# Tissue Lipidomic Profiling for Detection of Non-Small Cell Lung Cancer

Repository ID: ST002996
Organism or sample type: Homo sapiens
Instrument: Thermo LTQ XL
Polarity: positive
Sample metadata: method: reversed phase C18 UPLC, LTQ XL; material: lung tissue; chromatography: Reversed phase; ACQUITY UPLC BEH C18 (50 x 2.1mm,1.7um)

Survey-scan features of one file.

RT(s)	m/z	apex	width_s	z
629	684.5577	2.0e4	23	-
629	786.9173	1.9e4	12	-
629	787.8709	1.3e4	4	-
629	787.3850	9.6e3	11	-
629	320.9887	7.4e3	15	-
630	790.6116	7.3e4	21	-
630	617.9692	1.2e4	9	-
630	199.0936	1.2e4	12	-
630	903.5739	1.1e4	10	-
630	1214.3830	1.0e4	6	-
630	197.3058	1.0e4	6	-
630	789.2913	8.4e3	12	-
631	786.5476	7.3e4	11	-
631	197.2260	4.9e4	7	-
632	764.5621	3.4e4	15	1
632	199.0851	3.0e4	7	-
632	688.2034	1.5e4	15	-
632	1210.7903	1.2e4	8	-
632	315.2931	1.2e4	7	-
632	1496.1648	9.5e3	17	-
633	824.6173	8.9e4	26	1
633	786.7186	4.9e4	6	1
633	786.5157	3.8e4	7	1
633	787.7034	3.3e4	6	-
633	847.6407	2.2e4	21	-
633	748.6226	2.1e4	21	-
633	786.3641	1.7e4	6	2
633	824.5583	1.1e4	21	-
633	787.9093	1.1e4	12	-
633	787.5461	5.5e4	21	-
633	197.2233	4.3e4	12	-
633	751.5970	3.6e4	24	-
633	786.8097	2.2e4	12	-
633	788.6640	2.0e4	15	-
633	786.2214	1.7e4	18	-
633	1229.7947	1.1e4	7	-
633	197.1437	9.9e3	16	-
633	789.2309	9.3e3	6	-
633	787.8882	9.0e3	6	-
634	1261.8161	2.5e4	19	1
634	786.4179	2.4e4	4	3
634	813.6419	1.5e4	6	-
634	1456.0791	1.2e4	13	-
634	655.5364	8.3e3	20	-
635	846.6375	3.7e4	19	-
635	172.6866	2.0e4	9	-
636	172.7979	2.1e4	10	-
636	822.6217	1.8e4	12	-
636	577.4839	1.2e4	15	-
636	770.5846	1.0e4	5	-
636	1468.1280	8.6e3	23	-
637	786.6712	6.7e4	4	-
637	768.4355	1.0e4	15	-
638	787.7010	2.1e4	5	-
638	1460.0710	1.9e4	12	1
638	170.6813	1.7e4	4	-
638	718.5696	1.7e4	10	-
638	826.6240	1.5e4	15	-
638	718.5028	8.8e3	9	-
638	718.5171	8.6e3	10	-
638	856.5290	7.8e3	10	-
639	197.2200	3.6e4	5	-
639	627.5057	1.5e4	17	-
639	1497.1690	1.2e4	7	-
641	748.5664	2.3e4	14	-
641	768.4137	1.0e4	12	3
641	786.5684	6.8e4	6	-
641	768.6064	4.5e4	17	1
641	577.4971	1.4e4	7	-
641	768.6786	1.4e4	14	-
641	768.4568	1.4e4	15	-
642	856.5921	4.9e4	23	1
642	758.6084	4.0e4	18	1
642	1466.1196	1.8e4	13	1
642	429.1251	1.5e4	20	-
642	965.5252	1.3e4	13	-
642	627.5242	1.2e4	6	-
642	884.5249	1.1e4	15	-
642	769.4700	9.3e3	9	-
642	197.3037	8.7e3	14	-
642	733.5599	8.0e3	18	-
642	788.8914	7.7e3	7	-
642	315.2764	7.3e3	20	-
643	170.6817	9.6e4	8	-
643	170.7931	7.6e4	7	-
643	728.6060	4.0e4	19	1
643	799.6315	3.8e4	15	-
643	787.6447	2.9e4	8	-
643	748.5570	2.7e4	9	1
643	790.5362	2.7e4	20	-
643	1436.0703	2.6e4	13	1
643	192.1417	2.0e4	20	-
643	775.6244	1.7e4	12	-
643	811.6595	1.6e4	25	-
643	241.3840	1.1e4	8	-
643	628.5206	1.0e4	14	-
643	192.3924	9.2e3	16	-
643	165.1232	8.8e3	9	-
643	871.6624	7.6e3	15	-
643	840.6104	7.4e3	8	-
644	1464.0972	2.7e4	12	-
644	769.6243	1.9e4	15	-
644	888.6489	1.9e4	17	1
644	745.6235	1.7e4	18	-
644	603.5020	1.1e4	8	-
644	578.5049	8.7e3	7	-
644	788.5398	8.6e3	10	-
645	768.4925	2.4e4	14	1
645	768.6970	1.2e4	11	-
646	796.5902	3.3e4	8	1
646	768.6600	1.9e4	7	-
646	768.4636	1.2e4	9	-
646	628.5001	8.7e3	13	-
647	1462.0879	5.2e4	14	1
647	1492.1346	2.4e4	14	1
647	747.5659	2.2e4	16	-
647	870.6587	1.1e4	18	-
647	1465.0956	9.6e3	11	-
647	768.3937	7.4e3	6	-
648	796.6619	2.3e4	10	1
648	744.5341	2.1e4	12	-
648	769.6116	1.7e4	17	-
648	863.6368	1.3e4	19	-
648	882.6451	1.2e4	5	-
648	791.5398	1.1e4	19	-
648	770.5401	9.5e3	9	-
648	760.6220	8.4e3	5	-
648	704.5806	7.9e3	21	-
649	197.2271	2.5e4	9	-
649	768.6495	1.5e4	15	-
649	628.5093	1.1e4	21	-
649	604.5156	1.0e4	9	-
650	768.6651	9.3e3	5	-
651	865.5806	2.4e4	15	1
651	627.5111	1.4e4	11	-
651	782.6071	8.8e3	26	-
651	872.6538	4.0e4	13	-
651	605.5516	2.6e4	16	-
651	862.6327	2.0e4	16	-
652	384.3481	7.9e4	23	-
652	758.5723	4.0e4	23	1
652	703.5776	1.5e4	25	-
652	554.5427	7.5e3	9	-
652	783.6109	7.3e3	9	-
653	1487.1304	5.4e4	8	1
653	718.5101	1.6e4	20	-
653	820.5860	1.3e4	15	-
653	732.5562	1.3e4	37	-
654	882.5802	8.8e3	16	-
655	873.6572	2.0e4	16	1
655	606.5546	1.2e4	21	-
655	228.1502	1.1e4	14	-
656	1486.1273	4.8e4	8	-
656	102.0912	2.6e4	10	-
656	802.5757	2.1e4	13	1
656	385.3513	1.4e4	14	-
656	777.6103	1.3e4	21	-
656	171.1497	1.2e4	14	-
656	785.5900	9.6e3	21	-
656	780.6365	8.3e3	15	-
657	1462.1243	3.5e4	7	1
657	719.6022	3.5e4	11	-
657	197.2271	2.7e4	3	-
657	118.0862	2.0e4	7	-
657	584.5623	1.6e4	11	-
657	603.5092	1.5e4	6	-
657	179.6466	1.3e4	16	-
657	174.1607	9.4e3	10	-
657	734.6444	9.2e3	7	-
657	534.5249	7.3e3	17	-
659	1436.1453	4.5e4	13	1
659	849.6570	2.4e4	16	-
660	721.5857	8.8e4	16	1
660	718.6011	5.0e4	16	-
660	686.5739	3.4e4	27	-
660	822.6203	9.0e3	12	-
661	718.5514	8.9e4	5	1
661	814.6500	1.2e4	6	-
662	848.6540	4.5e4	16	-
662	1494.1360	2.7e4	23	1
662	197.2190	2.7e4	6	-
662	740.5598	2.6e4	13	1
662	199.0893	1.8e4	6	-
662	1489.1473	9.3e3	12	-
662	1439.1586	9.2e3	11	-
662	605.5100	8.6e3	7	-
663	914.6649	1.9e4	15	1
663	812.6977	1.8e4	4	-
663	718.6447	1.6e4	7	-
663	908.6230	1.5e4	19	-
663	1462.1753	1.2e4	5	1
663	718.6706	1.2e4	10	-
663	718.4799	9.4e3	6	-
663	1470.1298	6.9e4	12	1
663	794.6381	1.7e4	19	1
663	753.5907	1.1e4	6	-
664	752.5347	2.0e4	18	1
664	719.6099	1.9e4	18	-
664	752.5260	1.8e4	14	1
664	838.6141	1.7e4	19	-
664	1473.1389	1.6e4	11	-
664	752.6069	9.8e3	19	-
664	812.7574	8.8e3	19	-
665	199.0853	2.1e4	5	-
665	797.6120	1.8e4	17	-
665	812.7405	1.6e4	15	-
665	812.4906	1.1e4	15	-
665	734.5474	7.6e3	6	-
666	771.5755	7.4e4	17	1
666	687.5774	2.0e4	14	-
666	835.6693	1.4e4	16	1
666	766.5754	1.4e4	5	-
666	774.5438	1.1e4	9	1
666	909.6270	8.8e3	16	-
666	813.7121	8.4e3	8	-
667	764.5454	5.5e4	33	1
667	841.6418	1.0e4	25	-
667	203.4081	9.1e3	22	-
667	1469.1669	9.0e3	11	-
668	768.5759	7.1e4	10	1
668	1466.1549	4.8e4	10	1
668	197.2245	3.2e4	8	-
668	834.5992	2.6e4	21	1
668	752.5954	2.1e4	15	1
668	203.1574	2.0e4	20	-
668	714.5456	1.1e4	16	-
668	748.4848	8.9e3	5	-
668	850.6588	8.5e3	16	-
669	1496.1077	9.5e4	15	1
669	812.6761	3.3e4	15	-
669	812.5359	2.4e4	17	-
669	812.7140	1.9e4	5	-
669	812.5151	1.6e4	18	1
669	605.5010	1.2e4	5	-
669	104.0704	7.3e3	22	-
670	812.6987	3.0e4	7	1
670	748.5496	2.7e4	16	-
670	813.5533	1.3e4	22	-
670	748.5107	1.2e4	11	-
670	812.7993	7.3e3	11	-
671	744.5274	2.2e4	15	-
672	780.5832	3.9e4	20	-
672	744.5367	2.4e4	5	-
672	749.6257	2.1e4	15	-
672	744.6183	2.0e4	25	-
672	790.5986	1.7e4	7	-
672	603.5117	1.4e4	14	-
672	812.7843	1.1e4	11	-
672	812.4791	1.0e4	20	-
672	812.5885	7.0e4	23	1
672	812.6884	2.6e4	15	1
672	785.6552	1.4e4	19	1
673	1492.1329	6.1e4	13	1
673	1488.1025	4.3e4	15	1
673	747.5656	3.1e4	20	-
673	812.5254	1.8e4	17	-
673	1493.1912	1.8e4	9	-
673	772.6126	1.5e4	15	-
673	812.7216	1.4e4	21	-
673	813.5091	9.8e3	17	-
673	1491.1136	9.8e3	5	-
673	748.6684	8.7e3	13	-
673	867.5962	8.7e3	9	-
673	748.4736	8.6e3	5	-
674	748.5582	4.0e4	16	1
674	813.6564	3.8e4	21	-
674	813.5874	3.3e4	11	-
674	812.4296	1.0e4	15	-
674	748.6788	9.3e3	15	-
675	813.6684	2.3e4	16	-
675	748.4968	7.9e3	8	-
676	748.6430	1.5e4	7	-
676	790.5128	1.2e4	11	-
676	748.5173	1.1e4	9	-
676	187.1494	1.0e4	18	-
676	749.5474	9.7e3	8	-
676	642.5841	8.8e3	18	-
676	850.6336	8.4e3	13	-
677	748.6169	5.5e4	14	-
677	197.2252	3.8e4	6	-
677	748.6275	3.5e4	11	-
677	812.5504	3.1e4	15	-
677	429.1199	1.6e4	16	-
677	965.5171	1.0e4	7	-
677	860.5255	9.5e3	11	-
678	846.6379	9.4e4	15	1
678	829.6801	5.6e4	38	-
678	798.6559	3.1e4	20	-
678	822.6582	1.6e4	5	-
678	790.4855	8.5e3	15	-
678	604.5041	7.9e3	20	-
679	605.5161	1.8e4	23	-
679	826.6220	1.6e4	15	-
679	603.5233	1.3e4	8	-
680	782.5713	4.5e4	23	1
680	790.5889	3.7e4	34	-
680	790.5299	3.2e4	17	1
680	774.6296	2.8e4	13	1
680	774.5727	2.7e4	15	1
680	1468.1652	2.2e4	12	1
680	199.0817	1.5e4	10	-
680	720.5341	1.3e4	5	-
680	726.5453	9.3e3	13	-
680	774.6619	7.7e3	5	-
681	799.6578	1.1e4	15	-
682	791.6017	1.2e4	34	-
682	720.6554	1.1e4	6	-
683	777.6502	1.2e4	14	-
683	792.5883	1.1e4	13	-
683	746.4816	8.6e3	9	-
683	746.4574	8.5e3	17	-
683	804.6688	7.9e3	20	-
683	825.6203	6.1e4	15	-
683	797.6528	6.0e4	16	-
683	1464.1402	4.4e4	12	1
683	1498.1585	3.3e4	16	1
683	748.5705	2.5e4	5	-
683	877.5503	1.7e4	37	1
684	720.5639	7.6e4	14	1
684	1494.1822	4.2e4	12	1
684	720.5339	3.7e4	9	-
684	1490.1533	3.5e4	13	1
684	746.6586	3.1e4	16	1
684	720.6543	3.0e4	18	1
684	746.6769	2.7e4	5	-
684	522.5977	1.5e4	14	1
684	746.5204	1.4e4	19	-
684	1473.1453	1.3e4	14	1
684	720.7067	1.2e4	15	-
684	720.6742	1.2e4	16	-
684	605.5359	1.1e4	8	-
684	774.6753	8.4e3	9	-
684	197.6431	8.2e3	25	-
684	606.5043	8.1e3	17	-
685	199.0865	2.0e4	10	-
685	803.6644	1.5e4	16	-
685	784.6239	1.3e4	19	1
686	750.6164	2.1e4	19	-
686	180.1506	1.9e4	19	-
686	606.5222	1.6e4	9	-
686	605.5269	1.6e4	12	-
686	241.3811	8.0e3	21	-
686	676.5524	7.6e3	11	-
687	1440.1770	9.3e4	13	1
687	1492.2079	8.3e4	14	1
687	721.6207	3.9e4	8	-
687	197.2291	3.3e4	13	-
687	830.6831	3.2e4	37	1
687	273.5057	2.0e4	10	-
687	1497.1482	1.8e4	5	-
687	186.6545	1.8e4	22	-
687	605.5016	1.3e4	15	-
687	965.5120	1.0e4	13	-
687	604.5167	9.8e3	16	-
687	186.9052	9.0e3	19	-
687	617.9315	8.2e3	21	-
688	771.6386	2.1e4	17	-
688	769.5938	1.4e4	20	-
689	746.6438	6.4e4	19	1
689	747.5857	3.1e4	19	-
689	746.4711	9.5e3	7	-
689	1480.1688	8.4e3	13	-
690	746.6827	2.0e4	19	1
690	747.5451	1.4e4	9	-
690	796.5492	1.0e4	6	-
690	720.6954	1.0e4	7	-
690	790.4904	9.0e3	10	-
690	790.6444	7.4e3	13	-
691	825.6458	2.3e4	21	-
691	720.5388	2.2e4	19	-
691	720.6644	2.1e4	10	1
691	746.6901	2.0e4	10	1
691	746.5287	1.7e4	21	1
691	720.6809	1.6e4	15	-
691	746.7305	1.0e4	5	-
692	1494.2200	3.0e4	13	1
692	747.5764	2.0e4	10	-
692	743.5782	1.7e4	12	-
692	797.5879	1.4e4	5	-
692	822.6792	7.8e3	11	-
692	199.0815	7.7e3	10	-
693	804.5903	2.5e4	18	1
693	720.5460	3.0e4	13	-
693	768.5902	3.0e4	23	-
693	746.6691	2.8e4	18	1
693	199.0897	1.4e4	7	-
693	794.6193	1.2e4	12	-
693	429.1234	1.0e4	7	-
693	821.6105	1.0e4	11	-
693	180.4013	8.9e3	21	-
693	605.5376	8.6e3	18	-
694	199.0863	1.5e4	12	-
694	818.5825	1.3e4	34	-
694	746.7262	1.0e4	17	-
694	790.6140	9.4e3	20	-
694	746.5121	8.2e3	16	-
696	797.5889	2.1e4	8	-
696	722.6200	8.0e3	13	-
697	742.5753	2.5e4	19	-
697	720.7175	8.7e3	4	-
